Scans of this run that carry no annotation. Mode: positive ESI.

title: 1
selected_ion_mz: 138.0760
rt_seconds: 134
mass_to_charge: [69.044,83.061,94.029,96.960,98.962,98.985,100.956,110.072,111.045,111.073,112.041,120.042,122.025,123.043]
RelativeIntensity: [88,315,385,93,514,132,104,999,160,100,251,108,623,230]

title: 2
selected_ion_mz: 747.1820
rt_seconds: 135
mass_to_charge: [123.044,127.040,139.040,151.040,247.060,275.054,287.055,289.071,305.066,317.065,409.093,425.086,427.102,443.098]
RelativeIntensity: [246,339,512,332,344,406,911,999,848,348,372,565,271,522]

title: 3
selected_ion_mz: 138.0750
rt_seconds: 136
mass_to_charge: [56.966,69.044,80.975,83.060,94.030,96.963,98.962,98.985,100.957,110.072,111.046,121.027,121.974,123.041]
RelativeIntensity: [134,157,115,265,186,139,858,366,175,999,356,134,128,162]

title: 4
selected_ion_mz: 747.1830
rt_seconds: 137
mass_to_charge: [123.044,127.040,139.040,179.034,263.055,273.076,275.056,287.055,305.066,317.066,409.093,425.087,443.098,579.114]
RelativeIntensity: [352,452,263,254,245,219,446,999,647,479,263,717,669,249]

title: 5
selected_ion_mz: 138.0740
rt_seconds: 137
mass_to_charge: [76.999,83.061,86.005,93.034,96.961,97.968,98.962,98.983,100.957,108.965,110.070,111.045,121.031,123.041]
RelativeIntensity: [380,111,159,143,150,180,954,272,485,104,999,448,165,131]

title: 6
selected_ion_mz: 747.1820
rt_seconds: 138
mass_to_charge: [123.045,127.040,139.039,179.035,273.074,275.056,287.055,289.071,305.065,317.065,409.092,425.088,426.090,443.097]
RelativeIntensity: [365,521,357,279,293,502,999,526,843,464,453,799,268,675]

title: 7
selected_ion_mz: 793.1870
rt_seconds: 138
mass_to_charge: [139.039,153.019,154.022,163.040,333.061,545.107,555.089,573.106,587.120,591.113,605.128,609.122,623.137,743.126]
RelativeIntensity: [624,999,97,122,146,120,208,250,149,222,189,103,122,169]

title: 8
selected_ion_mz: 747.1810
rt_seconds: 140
mass_to_charge: [127.040,139.039,247.060,271.059,275.054,287.055,289.071,290.076,301.071,305.063,409.093,425.085,427.103,443.095]
RelativeIntensity: [343,453,213,192,255,404,999,178,442,203,381,407,310,269]

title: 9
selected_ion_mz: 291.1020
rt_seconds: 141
mass_to_charge: [123.045,124.048,139.040,140.043,147.045,151.040,161.061,163.041,165.055,166.059,169.049,207.065,249.077,273.077]
RelativeIntensity: [454,42,999,85,176,40,27,25,232,24,28,140,31,34]

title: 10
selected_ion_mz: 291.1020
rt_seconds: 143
mass_to_charge: [123.045,124.048,139.040,139.074,140.043,147.045,151.040,161.061,165.056,166.058,169.050,207.066,249.075,273.076]
RelativeIntensity: [451,35,999,37,86,169,34,27,218,25,26,153,28,28]

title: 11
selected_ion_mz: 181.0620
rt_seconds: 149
mass_to_charge: [95.974,97.970,98.962,98.971,99.973,100.932,100.960,108.087,113.965,135.044,139.039,141.960,163.040,165.019]
RelativeIntensity: [98,999,116,39,35,72,130,35,104,53,139,423,256,147]

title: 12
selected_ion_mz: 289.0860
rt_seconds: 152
mass_to_charge: [123.044,135.044,139.040,140.043,147.044,151.039,163.040,165.056,179.070,205.050,207.064,208.976,261.039,271.062]
RelativeIntensity: [113,22,999,63,43,43,111,83,45,108,42,24,24,42]

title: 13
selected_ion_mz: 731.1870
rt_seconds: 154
mass_to_charge: [123.044,127.040,139.039,163.040,247.060,271.061,275.056,287.053,289.071,301.069,409.091,410.094,427.103,579.117]
RelativeIntensity: [324,473,428,225,421,352,370,397,962,460,999,267,394,237]

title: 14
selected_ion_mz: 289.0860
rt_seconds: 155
mass_to_charge: [97.028,123.045,139.040,140.044,147.044,151.038,153.053,163.039,165.056,179.071,205.051,206.971,207.064,261.036]
RelativeIntensity: [22,133,999,83,68,57,23,64,133,23,71,31,49,20]

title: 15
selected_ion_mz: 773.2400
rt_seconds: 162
mass_to_charge: [85.028,139.039,145.048,153.017,271.056,289.070,303.049,304.053,305.058,455.098,465.102,471.092,605.122,623.133]
RelativeIntensity: [49,99,65,126,41,67,999,163,50,42,83,43,44,38]

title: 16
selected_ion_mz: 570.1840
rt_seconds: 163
mass_to_charge: [205.049,238.108,250.108,251.111,262.108,263.111,327.086,355.080,400.140,401.145,418.150]
RelativeIntensity: [105,27,999,147,507,88,21,29,180,48,20]

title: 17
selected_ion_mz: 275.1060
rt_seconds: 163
mass_to_charge: [107.050,139.040,140.043,145.065,149.060,150.063,169.050,191.071,233.079]
RelativeIntensity: [254,999,84,30,292,29,31,158,31]

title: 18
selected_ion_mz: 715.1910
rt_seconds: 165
mass_to_charge: [107.050,123.044,139.038,147.045,231.065,255.066,273.076,275.056,285.074,287.055,289.070,393.097,409.093,411.108]
RelativeIntensity: [350,424,272,254,441,217,999,614,469,431,239,711,578,305]

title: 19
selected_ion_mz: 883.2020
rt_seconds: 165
mass_to_charge: [153.019,231.064,255.065,271.060,287.055,303.052,331.045,393.097,409.092,410.095,425.086,441.081,563.119,564.123]
RelativeIntensity: [999,110,201,576,177,141,275,430,444,117,143,128,374,134]

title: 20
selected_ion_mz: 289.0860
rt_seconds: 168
mass_to_charge: [123.046,137.026,139.040,140.043,151.040,152.036,153.044,163.041,165.055,205.049,254.045,255.049,272.055,273.058]
RelativeIntensity: [93,61,999,66,46,45,66,104,190,118,526,89,534,105]

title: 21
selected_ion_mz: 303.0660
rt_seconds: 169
mass_to_charge: [111.009,133.029,139.040,153.020,153.056,154.022,161.024,177.055,179.034,180.038,203.034,245.045,287.056,288.058]
RelativeIntensity: [46,36,56,329,33,23,45,46,999,86,122,22,207,28]

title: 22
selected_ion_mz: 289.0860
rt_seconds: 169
mass_to_charge: [123.044,135.045,139.039,140.043,147.045,151.038,163.042,165.054,205.048,206.939,207.065,254.045,271.060,272.055]
RelativeIntensity: [234,123,999,101,105,123,112,70,112,69,60,186,72,229]

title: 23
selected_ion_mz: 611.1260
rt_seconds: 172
mass_to_charge: [139.040,153.019,238.107,250.107,262.108,263.114,289.069,303.049,304.056,327.084,355.082,400.140,401.142,570.163]
RelativeIntensity: [225,197,110,111,999,124,70,251,81,107,289,604,132,165]

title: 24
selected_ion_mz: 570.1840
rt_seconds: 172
mass_to_charge: [139.039,205.050,217.050,238.108,250.108,251.110,262.108,263.111,327.087,355.081,356.085,400.139,401.143,402.142]
RelativeIntensity: [49,43,72,155,362,51,999,171,101,254,49,604,155,30]

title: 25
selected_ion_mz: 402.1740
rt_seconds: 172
mass_to_charge: [177.055,205.050,206.053,250.108,251.111,252.113,262.108,274.107,311.093,339.086,384.144,385.147]
RelativeIntensity: [37,172,22,999,155,20,100,35,36,26,143,36]

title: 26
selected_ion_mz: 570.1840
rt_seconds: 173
mass_to_charge: [205.050,217.048,238.107,250.108,251.111,262.108,263.111,327.087,355.082,400.139,401.144]
RelativeIntensity: [91,23,38,999,153,550,95,34,66,255,67]

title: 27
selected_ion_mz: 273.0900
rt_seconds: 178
mass_to_charge: [123.045,124.047,139.040,147.047,150.952,151.040,163.042,165.938,179.937,189.056,195.937,231.064,255.066,271.057]
RelativeIntensity: [999,95,64,119,104,44,39,88,88,78,117,39,84,39]

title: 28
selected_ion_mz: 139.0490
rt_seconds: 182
mass_to_charge: [65.037,76.999,80.971,93.033,97.039,98.962,98.985,100.957,100.969,102.015,111.046,115.056,121.031,128.077]
RelativeIntensity: [99,79,123,146,71,935,433,289,74,999,376,108,209,58]

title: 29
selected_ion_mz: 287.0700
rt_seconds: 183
mass_to_charge: [123.045,137.060,139.039,151.039,153.019,163.040,163.075,165.054,205.049,227.108,229.045,245.043,255.101,271.063]
RelativeIntensity: [151,57,999,145,93,181,121,67,163,229,55,55,203,85]

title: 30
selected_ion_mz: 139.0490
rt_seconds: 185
mass_to_charge: [67.056,93.030,97.033,97.064,97.973,98.963,98.985,100.956,102.013,108.964,111.044,115.055,120.026,121.028]
RelativeIntensity: [58,126,45,47,49,999,315,216,920,53,344,61,110,449]

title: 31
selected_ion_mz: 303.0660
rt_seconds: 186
mass_to_charge: [123.044,139.039,149.022,151.038,153.017,163.041,165.016,208.979,246.086,247.059,257.042,259.067,265.967,275.046]
RelativeIntensity: [340,999,173,433,659,261,263,316,364,176,232,394,185,183]

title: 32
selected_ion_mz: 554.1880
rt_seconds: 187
mass_to_charge: [205.050,250.108,251.111,252.113,262.107,263.113,264.087,273.076,282.096,384.144,385.149,416.134]
RelativeIntensity: [124,999,160,21,148,28,46,52,61,121,26,37]

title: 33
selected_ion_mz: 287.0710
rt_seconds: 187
mass_to_charge: [123.046,139.039,151.041,151.072,153.018,163.038,165.055,165.089,168.917,195.101,205.049,207.067,255.106,271.060]
RelativeIntensity: [183,999,126,141,128,146,111,148,69,66,120,83,114,69]

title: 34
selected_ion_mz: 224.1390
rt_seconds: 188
mass_to_charge: [79.054,91.053,93.070,97.969,101.950,107.086,119.049,121.064,141.960,158.999,165.055,166.058,207.099,210.073]
RelativeIntensity: [73,48,299,210,83,47,62,295,109,235,999,87,107,56]

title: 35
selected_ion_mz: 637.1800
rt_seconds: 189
mass_to_charge: [137.060,139.040,151.040,153.019,179.071,180.074,191.035,235.063,285.075,289.070,317.104,318.107,459.093,467.134]
RelativeIntensity: [496,697,117,92,999,107,94,78,91,418,351,82,108,75]

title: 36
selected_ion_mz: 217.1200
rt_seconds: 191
mass_to_charge: [83.049,89.061,101.061,111.045,112.048,127.075,155.071,156.075,173.082,174.084,177.092,189.093,199.098,201.092]
RelativeIntensity: [92,46,101,504,33,51,999,90,706,64,40,67,76,40]

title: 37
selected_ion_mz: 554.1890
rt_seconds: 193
mass_to_charge: [123.044,217.049,250.109,262.108,263.110,264.113,311.092,339.087,340.091,384.145,385.148]
RelativeIntensity: [49,49,141,999,173,21,43,121,28,280,62]

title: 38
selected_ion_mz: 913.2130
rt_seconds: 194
mass_to_charge: [123.045,139.040,151.040,273.076,285.076,289.072,301.071,423.109,439.103,455.099,457.113,471.092,593.127,609.124]
RelativeIntensity: [999,426,256,342,607,478,921,267,391,248,191,407,178,218]

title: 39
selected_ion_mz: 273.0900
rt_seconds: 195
mass_to_charge: [123.045,124.049,139.040,147.045,149.059,151.040,153.019,163.038,163.076,165.939,189.055,193.926,195.937,255.067]
RelativeIntensity: [999,109,148,265,50,61,314,65,76,46,60,54,65,79]

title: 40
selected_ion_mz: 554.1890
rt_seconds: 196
mass_to_charge: [205.050,250.108,250.153,251.111,252.112,262.108,263.111,384.145,385.149]
RelativeIntensity: [109,999,22,152,22,158,22,124,34]

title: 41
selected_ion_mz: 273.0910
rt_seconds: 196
mass_to_charge: [107.051,121.065,123.043,139.040,140.044,147.044,149.059,150.954,153.020,154.026,163.039,165.936,191.071,195.937]
RelativeIntensity: [295,240,768,999,102,400,176,100,569,92,141,102,149,284]

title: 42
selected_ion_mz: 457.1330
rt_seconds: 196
mass_to_charge: [123.045,124.049,139.040,140.043,147.045,151.040,153.018,163.043,167.035,168.039,273.077,274.081,289.071,291.084]
RelativeIntensity: [942,79,999,78,26,172,77,27,504,44,127,21,48,27]

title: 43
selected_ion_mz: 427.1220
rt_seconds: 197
mass_to_charge: [107.050,108.054,139.040,140.043,149.060,151.040,153.019,154.022,257.081,258.084,275.091,276.095]
RelativeIntensity: [999,72,860,65,56,41,304,24,112,24,204,40]

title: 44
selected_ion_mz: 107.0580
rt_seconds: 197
mass_to_charge: [64.998,72.935,77.039,77.999,79.057,82.045,87.004,88.004,88.075,104.908]
RelativeIntensity: [50,82,999,156,353,79,342,57,135,57]

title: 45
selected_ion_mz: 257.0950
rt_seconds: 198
mass_to_charge: [107.051,111.008,119.053,131.050,134.958,136.929,147.080,163.036,173.064,219.100,229.092,239.067,241.051,255.063]
RelativeIntensity: [999,94,48,72,46,316,46,42,49,471,41,54,45,192]

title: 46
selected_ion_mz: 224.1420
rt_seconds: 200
mass_to_charge: [79.055,91.056,93.071,94.074,97.969,99.970,101.951,121.066,139.988,141.960,165.056,166.051,166.064,167.065]
RelativeIntensity: [84,38,436,42,181,33,102,275,33,99,999,44,58,34]

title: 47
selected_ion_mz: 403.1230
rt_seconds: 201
mass_to_charge: [283.060,284.063,313.072,314.073,321.075,337.072,338.073,339.085,349.070,367.082,368.086,369.091,385.092,386.097]
RelativeIntensity: [302,60,227,50,32,520,97,49,196,999,211,33,194,59]

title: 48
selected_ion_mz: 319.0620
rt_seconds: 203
mass_to_charge: [123.047,139.039,147.044,153.019,165.056,167.035,168.038,181.053,195.032,197.045,209.052,291.112,301.073,319.066]
RelativeIntensity: [164,33,162,95,141,999,91,36,32,91,60,28,35,85]

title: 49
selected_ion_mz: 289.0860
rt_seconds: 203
mass_to_charge: [111.007,123.044,139.040,140.044,151.041,163.040,179.072,205.050,247.060,271.055,271.067]
RelativeIntensity: [49,41,999,68,86,204,90,290,55,35,27]

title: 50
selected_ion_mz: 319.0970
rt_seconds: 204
mass_to_charge: [123.045,139.041,147.045,148.042,153.018,163.038,165.055,167.034,168.037,197.023,197.044,254.207,281.716,301.071]
RelativeIntensity: [120,57,228,27,34,23,196,999,82,26,27,33,24,42]

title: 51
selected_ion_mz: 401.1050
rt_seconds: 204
mass_to_charge: [139.040,140.043,167.034,205.051,217.049,233.043,235.060,236.064,257.045,263.055,264.057,275.058,337.073,367.084]
RelativeIntensity: [999,112,73,53,77,89,834,96,38,716,122,37,38,59]

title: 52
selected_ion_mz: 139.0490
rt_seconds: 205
mass_to_charge: [56.965,60.987,65.043,67.018,83.051,93.032,97.969,98.961,98.984,100.956,102.013,111.043,121.029,123.046]
RelativeIntensity: [132,180,86,103,123,165,92,999,534,221,611,353,478,121]

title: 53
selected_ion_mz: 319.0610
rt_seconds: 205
mass_to_charge: [123.046,131.050,139.039,147.043,151.043,153.021,163.036,165.015,165.055,167.035,189.022,209.071,231.064,273.040]
RelativeIntensity: [110,999,271,186,193,222,133,119,180,455,114,93,96,191]

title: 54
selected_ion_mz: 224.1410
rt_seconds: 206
mass_to_charge: [58.065,79.054,93.070,94.074,97.969,99.970,101.951,119.049,121.065,141.948,141.961,165.055,166.058,182.961]
RelativeIntensity: [37,66,393,34,267,28,88,72,291,42,123,999,130,39]

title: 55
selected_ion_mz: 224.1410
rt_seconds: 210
mass_to_charge: [60.081,79.055,91.055,93.070,97.970,101.951,119.050,121.065,138.972,141.959,165.055,166.057,166.070,182.968]
RelativeIntensity: [31,58,59,328,189,75,52,391,22,61,999,78,24,21]

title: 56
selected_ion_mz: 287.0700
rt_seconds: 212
mass_to_charge: [107.048,123.043,139.040,149.023,151.039,153.018,163.036,176.984,184.171,205.049,206.936,215.072,243.067,244.064]
RelativeIntensity: [95,183,999,247,141,280,151,112,139,137,132,250,476,87]

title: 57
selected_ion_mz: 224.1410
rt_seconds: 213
mass_to_charge: [79.053,93.071,97.970,101.951,119.050,121.065,122.067,138.971,141.960,142.964,165.055,166.059,182.964,184.088]
RelativeIntensity: [71,334,215,173,64,299,52,40,90,46,999,153,34,30]

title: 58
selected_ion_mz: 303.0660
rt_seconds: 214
mass_to_charge: [139.041,149.025,151.038,153.018,229.055,237.036,239.036,247.059,256.043,257.044,275.058,285.039,286.042,287.046]
RelativeIntensity: [170,38,85,43,56,30,42,90,35,157,55,999,236,89]

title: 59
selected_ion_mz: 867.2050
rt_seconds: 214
mass_to_charge: [123.045,153.019,231.064,255.067,256.071,273.074,275.058,297.076,331.043,393.094,405.095,425.087,547.115,575.112]
RelativeIntensity: [169,999,356,838,132,252,156,114,448,191,505,536,128,256]

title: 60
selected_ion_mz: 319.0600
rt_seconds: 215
mass_to_charge: [123.047,139.041,147.045,151.042,153.019,165.054,167.035,170.032,179.034,197.042,250.070,266.085,301.038,301.074]
RelativeIntensity: [198,54,158,36,42,158,999,41,41,74,39,39,40,77]

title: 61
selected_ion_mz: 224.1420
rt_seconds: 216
mass_to_charge: [60.080,79.056,93.071,94.075,97.969,101.951,119.049,121.065,137.965,141.959,165.055,166.058,182.963,183.960]
RelativeIntensity: [44,57,303,40,175,133,40,259,49,53,999,113,42,38]

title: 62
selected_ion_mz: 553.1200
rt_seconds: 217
mass_to_charge: [139.039,153.019,205.049,233.045,234.048,257.044,355.082,365.066,383.076,384.079,385.080,401.090,415.065,416.068]
RelativeIntensity: [291,70,57,475,63,141,32,41,999,228,40,35,132,40]

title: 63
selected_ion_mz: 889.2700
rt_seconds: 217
mass_to_charge: [85.028,129.055,147.045,148.048,165.056,279.086,291.086,293.102,303.050,304.054,309.097,310.100,441.140,455.155]
RelativeIntensity: [54,76,671,62,48,100,122,52,589,98,999,170,100,56]

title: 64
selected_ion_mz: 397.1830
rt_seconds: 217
mass_to_charge: [137.062,213.088,243.102,273.112,274.115,307.094,333.104,335.123,349.145,350.147,351.127,353.139,354.145,379.153]
RelativeIntensity: [437,99,212,999,158,85,105,91,225,89,160,117,490,185]

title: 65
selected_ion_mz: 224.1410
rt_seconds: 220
mass_to_charge: [79.054,93.070,97.970,100.933,101.950,119.052,121.066,122.070,137.968,141.960,142.976,165.055,166.056,182.964]
RelativeIntensity: [87,387,229,25,122,73,328,54,31,112,36,999,106,31]

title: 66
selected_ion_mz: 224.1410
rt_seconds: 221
mass_to_charge: [58.065,79.055,91.058,93.070,97.970,101.951,119.051,121.065,138.971,141.959,165.034,165.055,166.058,182.965]
RelativeIntensity: [37,129,32,373,245,186,34,342,76,95,31,999,97,50]

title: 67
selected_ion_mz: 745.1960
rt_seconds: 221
mass_to_charge: [123.045,139.042,163.040,273.078,285.077,289.070,301.071,303.086,423.107,425.090,543.089,544.098,593.131,594.125]
RelativeIntensity: [229,172,140,328,484,179,999,843,250,112,295,126,398,199]

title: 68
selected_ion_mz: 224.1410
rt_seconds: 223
mass_to_charge: [60.081,79.054,93.070,94.073,97.969,101.950,119.049,121.065,137.967,141.935,141.959,165.056,166.060,182.963]
RelativeIntensity: [38,73,347,39,196,145,51,307,44,32,92,999,140,41]

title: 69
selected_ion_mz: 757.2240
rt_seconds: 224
mass_to_charge: [71.049,85.029,129.055,147.045,147.069,148.048,165.055,291.086,293.101,303.051,304.054,309.097,310.100,455.156]
RelativeIntensity: [53,118,185,961,50,97,42,193,44,599,117,999,177,81]

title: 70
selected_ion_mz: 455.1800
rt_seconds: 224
mass_to_charge: [71.049,85.028,121.103,129.054,139.040,140.042,147.044,148.048,151.039,153.020,163.041,205.050,289.071,291.078]
RelativeIntensity: [60,69,62,87,999,55,392,60,146,108,72,56,506,59]

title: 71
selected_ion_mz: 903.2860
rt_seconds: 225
mass_to_charge: [85.029,127.038,129.056,145.049,147.045,147.067,148.049,163.062,287.056,288.057,291.087,309.097,310.098,455.152]
RelativeIntensity: [114,74,68,151,413,40,60,64,469,93,133,999,142,96]

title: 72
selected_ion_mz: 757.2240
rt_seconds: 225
mass_to_charge: [85.030,129.054,139.040,147.045,148.049,291.087,293.095,299.095,303.050,304.053,309.097,310.099,455.154,467.094]
RelativeIntensity: [112,215,130,913,93,235,82,100,771,96,999,138,109,233]

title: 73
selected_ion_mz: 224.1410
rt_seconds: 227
mass_to_charge: [58.065,77.040,79.054,93.070,94.074,97.105,97.969,101.950,119.050,121.065,137.965,141.960,165.055,166.058]
RelativeIntensity: [39,23,82,355,25,23,230,178,42,274,44,79,999,86]

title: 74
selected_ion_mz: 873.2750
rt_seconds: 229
mass_to_charge: [85.030,129.055,147.045,147.068,148.048,165.057,279.088,287.055,288.058,291.086,309.098,310.100,311.104,441.139]
RelativeIntensity: [64,102,920,61,78,63,118,697,106,161,999,191,49,103]

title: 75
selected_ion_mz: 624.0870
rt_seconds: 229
mass_to_charge: [139.038,153.018,287.057,304.010,305.013,306.003,316.009,317.013,318.005,436.027,437.031,454.043,455.044,456.043]
RelativeIntensity: [31,33,69,999,191,117,261,52,35,59,38,375,54,54]

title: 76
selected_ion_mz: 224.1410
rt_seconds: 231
mass_to_charge: [58.065,60.082,79.054,93.070,97.970,99.968,101.951,113.964,121.065,122.071,141.935,141.960,165.055,166.059]
RelativeIntensity: [55,36,62,444,161,38,180,38,317,35,37,122,999,171]

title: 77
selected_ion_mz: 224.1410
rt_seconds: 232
mass_to_charge: [60.081,79.054,93.070,97.969,101.951,101.960,119.049,121.066,122.072,137.965,141.960,165.056,166.060,182.960]
RelativeIntensity: [36,87,419,170,144,34,59,328,38,43,69,999,101,41]

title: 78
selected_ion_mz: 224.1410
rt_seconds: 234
mass_to_charge: [79.055,91.054,93.070,97.969,99.970,101.951,119.049,121.066,138.973,141.939,141.959,163.073,165.055,166.059]
RelativeIntensity: [114,40,408,157,33,127,72,274,44,28,68,72,999,134]

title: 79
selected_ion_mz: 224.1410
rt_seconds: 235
mass_to_charge: [58.064,79.056,93.070,94.072,97.969,101.950,119.049,121.065,141.959,165.056,166.049,166.060]
RelativeIntensity: [25,49,311,32,119,163,24,273,100,999,21,113]

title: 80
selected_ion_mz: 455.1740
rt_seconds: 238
mass_to_charge: [137.062,139.039,147.044,151.039,153.018,197.130,205.036,289.068,304.011,396.010,413.267,439.097,440.119,455.175]
RelativeIntensity: [68,999,156,93,60,41,44,73,176,47,84,66,47,75]

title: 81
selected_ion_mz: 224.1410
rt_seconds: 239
mass_to_charge: [79.054,91.054,93.070,94.075,97.968,101.950,119.049,121.064,141.961,142.975,165.056,166.058,182.956,182.968]
RelativeIntensity: [106,52,304,28,87,149,86,257,56,32,999,106,30,32]

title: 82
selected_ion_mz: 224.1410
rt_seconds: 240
mass_to_charge: [79.054,91.054,93.070,97.970,101.951,110.059,119.050,121.066,137.964,141.958,154.051,165.055,166.059,182.966]
RelativeIntensity: [66,40,356,85,114,32,48,314,52,50,229,999,112,36]

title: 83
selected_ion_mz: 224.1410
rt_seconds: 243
mass_to_charge: [58.065,79.055,93.071,94.073,97.969,101.951,119.052,121.065,137.960,141.960,165.056,166.060,182.957]
RelativeIntensity: [25,43,231,38,79,162,44,269,23,46,999,108,27]

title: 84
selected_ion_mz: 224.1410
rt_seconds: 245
mass_to_charge: [60.082,79.055,93.070,97.968,99.965,101.951,113.955,119.050,121.065,138.973,141.959,142.977,165.056,166.057]
RelativeIntensity: [26,107,321,145,26,159,22,48,342,34,92,25,999,108]

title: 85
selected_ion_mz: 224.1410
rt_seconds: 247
mass_to_charge: [58.067,60.081,79.055,93.070,94.075,97.970,99.969,101.951,119.050,121.066,141.961,165.055,166.061,182.962]
RelativeIntensity: [25,30,106,331,30,131,46,165,70,311,66,999,167,32]

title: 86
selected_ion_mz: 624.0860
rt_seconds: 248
mass_to_charge: [139.040,153.018,167.994,287.055,304.010,319.024,334.020,335.020,454.041,455.044,456.042,472.046,486.029,487.045]
RelativeIntensity: [107,81,153,114,83,88,614,79,999,230,80,117,544,70]

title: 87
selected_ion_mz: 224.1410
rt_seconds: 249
mass_to_charge: [79.055,91.055,93.070,94.072,97.969,101.951,121.065,139.041,141.960,155.035,165.056,166.059,182.957,207.102]
RelativeIntensity: [62,45,265,38,154,189,289,127,49,78,999,95,36,47]

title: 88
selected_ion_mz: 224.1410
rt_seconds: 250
mass_to_charge: [58.065,79.056,91.055,93.071,97.968,101.950,119.052,121.066,139.038,141.090,141.958,155.037,165.056,166.058]
RelativeIntensity: [38,79,41,337,141,227,37,247,68,51,137,50,999,137]

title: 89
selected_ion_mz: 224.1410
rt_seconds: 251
mass_to_charge: [58.066,79.055,91.055,93.070,94.074,97.969,101.950,119.049,121.067,141.958,141.968,165.056,166.060,182.960]
RelativeIntensity: [31,51,32,315,45,131,159,78,283,58,27,999,115,58]

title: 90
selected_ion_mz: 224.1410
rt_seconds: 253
mass_to_charge: [60.081,79.055,91.055,93.071,97.968,101.950,119.050,121.065,122.069,138.969,141.960,165.056,166.061,182.960]
RelativeIntensity: [32,82,33,363,125,202,39,328,38,40,83,999,115,32]

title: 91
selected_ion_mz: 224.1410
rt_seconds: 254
mass_to_charge: [58.064,79.055,93.070,94.072,97.969,101.951,119.049,121.065,122.068,141.961,142.978,165.055,166.060,167.077]
RelativeIntensity: [35,72,329,38,121,278,34,277,32,92,37,999,177,38]

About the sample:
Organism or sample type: Camellia sinensis
Material: green tea
Title: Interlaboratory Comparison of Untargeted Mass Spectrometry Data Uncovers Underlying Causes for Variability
